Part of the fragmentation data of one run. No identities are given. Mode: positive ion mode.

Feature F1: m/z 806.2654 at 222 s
(246.145,283), (309.064,78), (334.048,449), (352.059,146), (407.101,153), (435.096,821), (436.100,92), (460.080,1000), (461.084,147), (561.128,581)
(562.131,87), (680.232,89), (689.187,88), (806.264,112)

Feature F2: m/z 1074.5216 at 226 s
(243.134,544), (245.077,324), (259.093,374), (330.130,272), (360.104,299), (374.120,686), (459.173,234), (471.138,210), (487.204,323), (489.147,1000)
(588.216,508), (602.232,555), (701.299,344), (715.317,242)

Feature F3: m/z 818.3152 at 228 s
(391.094,48), (465.117,42), (465.145,43), (473.161,275), (482.147,135), (490.188,480), (491.192,57), (500.157,73), (544.199,298), (572.194,1000)
(573.199,134), (582.164,165), (590.202,59), (818.315,937)

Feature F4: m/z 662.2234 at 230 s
(348.075,93), (366.086,149), (446.112,111), (449.123,110), (467.134,1000), (468.137,141), (474.107,238), (492.117,99), (561.176,126), (563.155,187)
(575.155,100), (593.166,574), (594.168,100), (662.223,105)

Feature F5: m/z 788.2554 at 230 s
(446.113,88), (449.123,87), (467.134,579), (474.107,203), (536.190,90), (561.176,81), (563.155,117), (575.155,126), (593.165,1000), (594.169,155)
(632.214,81), (662.223,398), (719.197,201), (788.255,172)

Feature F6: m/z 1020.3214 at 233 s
(334.048,733), (352.059,208), (362.174,296), (419.197,491), (435.096,1000), (488.255,539), (517.173,306), (579.186,231), (586.233,222), (796.310,488)
(853.283,305), (922.342,849), (923.347,177), (1020.320,344)

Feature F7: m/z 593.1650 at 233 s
(208.016,70), (320.080,169), (334.048,172), (348.075,182), (366.086,369), (435.095,94), (446.112,255), (449.123,131), (467.134,1000), (468.137,101)
(474.108,158), (492.117,119), (558.080,71), (593.165,352)

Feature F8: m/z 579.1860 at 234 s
(145.097,49), (309.064,41), (334.048,1000), (335.052,72), (352.059,433), (353.062,41), (389.090,133), (407.101,213), (408.105,33), (435.096,706)
(436.099,91), (462.108,37), (487.175,35), (492.118,29)

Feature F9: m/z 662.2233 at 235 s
(334.048,100), (348.075,95), (366.085,150), (446.112,115), (449.123,111), (467.134,1000), (468.137,141), (474.107,260), (492.117,101), (561.175,96)
(563.155,144), (593.165,634), (594.168,123), (662.223,204)

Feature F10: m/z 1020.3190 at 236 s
(334.048,688), (352.059,355), (407.101,241), (419.196,452), (435.096,1000), (488.254,441), (517.172,233), (579.186,202), (586.231,193), (796.311,369)
(853.287,354), (922.343,818), (923.349,217), (1020.321,320)

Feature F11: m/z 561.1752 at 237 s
(308.080,396), (334.048,142), (361.143,110), (366.086,1000), (367.089,96), (389.091,95), (434.112,943), (435.115,85), (435.144,131), (462.107,201)
(487.175,79), (492.118,471), (493.121,66), (561.176,117)

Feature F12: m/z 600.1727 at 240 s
(152.057,260), (207.099,62), (208.016,900), (209.020,46), (253.105,351), (263.059,45), (320.080,299), (348.075,304), (366.086,56), (419.112,190)
(449.123,1000), (450.126,152), (570.162,209), (600.173,587)

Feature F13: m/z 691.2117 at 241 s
(174.039,382), (229.082,178), (275.087,593), (370.057,313), (388.068,205), (397.104,118), (427.115,499), (439.115,640), (471.106,269), (496.173,141)
(592.144,292), (622.155,1000), (623.158,172), (691.213,396)

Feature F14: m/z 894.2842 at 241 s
(208.017,210), (309.064,214), (316.169,208), (362.175,226), (419.196,521), (483.092,122), (488.254,270), (517.174,154), (684.260,139), (709.232,137)
(727.253,406), (796.311,1000), (797.315,215), (894.288,376)

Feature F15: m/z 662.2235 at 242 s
(334.048,93), (348.075,129), (366.086,133), (446.113,105), (449.123,110), (467.134,1000), (468.136,103), (474.107,248), (492.117,89), (563.153,168)
(575.154,86), (593.166,606), (594.168,114), (662.225,153)

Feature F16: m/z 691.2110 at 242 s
(174.039,313), (229.081,176), (275.087,571), (370.057,292), (388.067,174), (409.103,104), (427.115,405), (439.115,498), (471.105,245), (496.173,128)
(592.144,259), (622.154,1000), (623.159,153), (691.212,306)

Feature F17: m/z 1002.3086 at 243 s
(316.169,242), (362.175,193), (414.147,126), (709.243,1000), (710.247,202), (760.291,118), (778.301,707), (779.302,118), (807.219,136), (835.276,220)
(876.277,242), (904.332,523), (905.335,152), (1002.311,191)

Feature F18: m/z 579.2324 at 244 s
(208.016,323), (320.080,205), (348.075,320), (366.086,60), (403.118,75), (421.128,293), (449.123,774), (450.126,95), (462.154,160), (492.165,366)
(493.167,63), (510.176,1000), (511.179,131), (579.233,173)

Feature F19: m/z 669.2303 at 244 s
(152.057,242), (207.099,96), (208.016,526), (253.105,418), (320.080,160), (348.075,480), (419.112,107), (435.144,105), (449.123,936), (450.126,109)
(570.162,176), (600.173,1000), (601.176,184), (669.231,296)

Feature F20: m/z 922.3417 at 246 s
(250.122,72), (348.075,99), (474.106,107), (561.175,105), (567.180,96), (579.179,75), (597.190,1000), (598.194,163), (666.249,155), (709.244,128)
(723.221,103), (792.279,135), (796.312,177), (922.342,279)

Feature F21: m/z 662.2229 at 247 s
(334.048,94), (348.075,107), (366.086,133), (446.112,146), (449.123,158), (467.134,1000), (468.137,125), (474.107,160), (479.133,105), (536.191,287)
(575.155,104), (593.165,578), (594.169,103), (662.223,141)

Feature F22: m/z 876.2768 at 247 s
(299.143,86), (316.169,330), (348.075,83), (362.175,212), (414.147,135), (666.249,171), (679.232,128), (709.243,951), (710.246,186), (760.290,152)
(778.301,1000), (779.304,256), (807.220,92), (876.278,291)

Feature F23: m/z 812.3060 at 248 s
(163.054,126), (293.117,171), (308.079,102), (320.081,139), (348.075,316), (481.095,1000), (482.098,96), (499.105,106), (550.153,270), (568.164,327)
(595.173,159), (613.185,236), (682.244,277), (812.307,240)

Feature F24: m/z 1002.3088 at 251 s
(316.170,228), (362.175,194), (474.107,183), (561.176,287), (709.243,1000), (710.246,230), (778.301,735), (779.303,172), (792.283,117), (835.275,521)
(876.277,295), (904.333,677), (905.336,225), (1002.310,213)

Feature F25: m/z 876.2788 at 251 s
(316.169,352), (362.175,173), (414.146,120), (467.135,216), (469.132,131), (666.250,182), (679.233,119), (709.243,974), (710.245,148), (760.288,153)
(778.301,1000), (779.302,207), (807.217,101), (876.278,357)

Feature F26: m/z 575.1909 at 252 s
(308.080,89), (334.048,313), (380.101,1000), (381.105,89), (389.091,87), (405.086,74), (434.112,222), (449.159,117), (476.123,353), (506.133,918)
(507.136,135), (545.181,67), (557.181,75), (575.191,271)

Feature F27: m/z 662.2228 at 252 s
(334.048,113), (348.075,126), (366.086,168), (446.112,166), (449.123,189), (467.134,1000), (468.137,148), (474.107,178), (479.134,117), (536.191,360)
(575.155,147), (593.166,640), (594.168,130), (662.223,199)

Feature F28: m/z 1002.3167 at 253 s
(368.082,145), (435.143,141), (467.134,842), (468.137,407), (469.131,1000), (470.134,237), (536.191,352), (537.194,242), (538.189,449), (709.243,316)
(778.303,277), (835.277,200), (876.281,139), (904.333,234)

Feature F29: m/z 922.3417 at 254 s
(348.076,127), (474.107,153), (492.117,74), (561.175,115), (567.180,93), (597.190,1000), (598.195,116), (666.248,262), (709.243,170), (723.222,345)
(792.281,193), (796.311,441), (797.316,74), (922.343,337)

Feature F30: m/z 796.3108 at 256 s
(187.090,107), (250.122,108), (320.080,110), (348.075,306), (366.086,172), (435.143,169), (567.180,180), (579.180,87), (580.162,107), (597.190,1000)
(598.193,184), (666.248,263), (709.242,161), (796.311,340)

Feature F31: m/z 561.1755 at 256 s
(308.080,1000), (320.080,142), (366.086,836), (367.089,75), (378.085,81), (390.064,113), (434.112,664), (435.143,695), (436.147,91), (462.106,111)
(491.113,119), (492.117,517), (493.121,75), (561.175,192)

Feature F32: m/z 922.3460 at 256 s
(348.075,117), (446.113,83), (467.134,109), (474.106,128), (561.175,91), (597.190,1000), (598.192,131), (666.249,253), (709.243,136), (723.223,295)
(792.280,227), (796.311,346), (797.311,93), (922.341,342)

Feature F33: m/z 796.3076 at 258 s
(204.117,85), (250.122,91), (320.080,117), (348.075,312), (366.086,150), (435.144,151), (567.180,168), (579.179,85), (580.163,103), (597.190,1000)
(598.193,124), (666.248,252), (709.243,152), (796.312,316)

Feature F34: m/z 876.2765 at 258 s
(299.143,102), (316.169,339), (362.175,222), (414.146,107), (597.190,92), (666.248,142), (679.232,125), (709.243,1000), (710.246,200), (760.290,109)
(778.300,876), (779.303,210), (807.219,101), (876.277,258)

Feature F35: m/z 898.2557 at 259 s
(338.151,438), (384.157,323), (436.129,1000), (482.134,952), (591.188,217), (619.172,212), (701.214,213), (731.225,959), (800.283,864), (801.286,260)
(829.201,751), (830.204,183), (880.248,202), (898.259,810)

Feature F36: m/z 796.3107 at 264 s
(187.090,91), (204.117,83), (250.122,93), (320.080,111), (348.075,285), (366.086,165), (435.144,138), (567.180,126), (580.162,94), (597.190,1000)
(598.193,184), (666.248,252), (709.243,165), (796.311,330)

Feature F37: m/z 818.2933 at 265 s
(341.151,65), (356.162,977), (357.146,180), (357.166,85), (385.142,79), (402.168,810), (403.171,53), (619.173,87), (688.231,86), (719.225,298)
(720.229,46), (749.235,1000), (750.237,200), (818.294,678)

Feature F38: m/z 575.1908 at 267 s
(208.016,84), (308.080,157), (334.048,115), (350.090,66), (380.101,1000), (381.105,111), (392.101,72), (419.149,65), (431.149,74), (434.112,92)
(449.159,755), (450.163,113), (506.133,333), (575.191,167)

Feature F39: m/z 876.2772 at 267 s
(299.143,101), (316.169,385), (348.075,94), (362.175,182), (414.147,101), (597.190,98), (666.249,140), (679.233,139), (709.243,1000), (710.246,195)
(760.289,99), (778.300,750), (779.304,229), (876.277,198)

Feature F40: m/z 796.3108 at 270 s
(187.090,97), (204.117,86), (250.122,107), (320.080,95), (348.075,283), (366.086,173), (435.144,149), (567.180,117), (579.179,91), (597.190,1000)
(598.193,164), (666.248,216), (709.242,164), (796.311,368)

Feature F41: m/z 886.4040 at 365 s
(155.011,83), (285.243,1000), (286.246,102), (317.064,32), (365.209,60), (373.259,37), (509.252,131), (527.263,36)

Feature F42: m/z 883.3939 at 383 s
(155.011,135), (299.258,1000), (300.262,106), (317.064,35), (335.074,25), (379.225,55), (387.275,37), (523.267,59)

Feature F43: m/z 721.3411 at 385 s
(155.011,172), (299.259,1000), (300.262,114), (317.064,35), (379.225,40), (387.275,30), (523.267,28)

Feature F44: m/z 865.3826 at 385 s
(109.029,37), (123.081,42), (155.011,556), (157.195,30), (285.242,32), (286.820,35), (299.258,1000), (300.262,103), (317.064,111), (369.263,31)
(379.225,105), (387.274,30), (392.697,28), (523.266,64)

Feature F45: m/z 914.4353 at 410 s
(155.011,108), (313.274,1000), (314.277,98), (317.063,30), (335.074,26), (393.241,62), (401.290,32), (537.283,133), (555.293,26)

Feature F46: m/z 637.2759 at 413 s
(123.081,26), (155.011,110), (173.021,34), (229.047,23), (247.058,20), (291.003,35), (299.259,23), (311.259,1000), (312.262,124), (447.251,23)
(597.236,78)

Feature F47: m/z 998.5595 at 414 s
(155.011,28), (216.063,24), (268.264,51), (299.259,1000), (300.262,90), (379.225,117), (422.267,167), (440.278,85)

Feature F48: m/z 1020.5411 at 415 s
(265.008,25), (283.020,57), (299.259,146), (339.251,33), (401.207,490), (402.210,52), (419.217,1000), (420.222,82), (462.260,907), (463.263,95)
(581.271,408), (582.273,29), (779.410,29)

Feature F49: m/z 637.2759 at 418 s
(123.081,23), (155.011,106), (173.021,34), (229.048,26), (247.058,24), (291.003,36), (311.259,1000), (312.262,113), (447.251,28)

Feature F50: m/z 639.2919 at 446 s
(155.011,100), (173.021,26), (211.037,21), (229.048,28), (247.058,25), (291.003,35), (313.274,1000), (314.277,130), (449.267,28)

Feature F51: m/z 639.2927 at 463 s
(155.011,101), (173.021,30), (229.048,24), (247.058,30), (291.003,31), (313.274,1000), (314.278,119), (449.266,22)

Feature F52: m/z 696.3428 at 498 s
(393.086,39), (469.118,27), (525.181,323), (526.184,41), (554.486,82), (555.491,32), (581.244,1000), (582.247,193), (637.306,297), (638.310,65)

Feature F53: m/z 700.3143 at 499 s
(659.288,1000), (660.292,219), (700.315,141)

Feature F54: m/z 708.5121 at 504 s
(109.101,31), (115.075,29), (123.042,39), (439.203,48), (495.267,626), (496.268,78), (551.329,1000), (552.332,152), (553.483,87), (566.525,31)
(607.392,689), (608.395,110), (663.454,142), (664.457,41)

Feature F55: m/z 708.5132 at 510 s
(123.080,31), (439.202,68), (495.266,655), (496.270,104), (551.329,1000), (552.332,204), (553.483,244), (554.487,66), (566.522,23), (607.392,654)
(608.395,171), (663.454,145), (664.457,41)

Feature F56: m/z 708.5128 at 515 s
(115.075,20), (123.081,24), (439.202,58), (495.267,688), (496.270,95), (551.329,1000), (552.332,164), (553.483,115), (554.487,40), (607.392,642)
(608.395,136), (663.456,163), (664.457,46)

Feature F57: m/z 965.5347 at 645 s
(158.964,22), (226.952,74), (240.967,24), (286.991,1000), (287.994,35), (305.001,43), (308.973,126), (328.018,26), (762.505,40), (897.545,871)
(898.549,231), (931.645,212), (932.146,200), (932.648,52)

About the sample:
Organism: Streptomyces sp.
MS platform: Q Exactive
Study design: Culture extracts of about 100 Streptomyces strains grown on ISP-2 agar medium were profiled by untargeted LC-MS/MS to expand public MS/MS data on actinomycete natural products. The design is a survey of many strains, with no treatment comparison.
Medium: ISP-2 agar
Time: 14 days
Material: culture extract
Method: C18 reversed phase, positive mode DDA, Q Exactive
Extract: methanol
Title: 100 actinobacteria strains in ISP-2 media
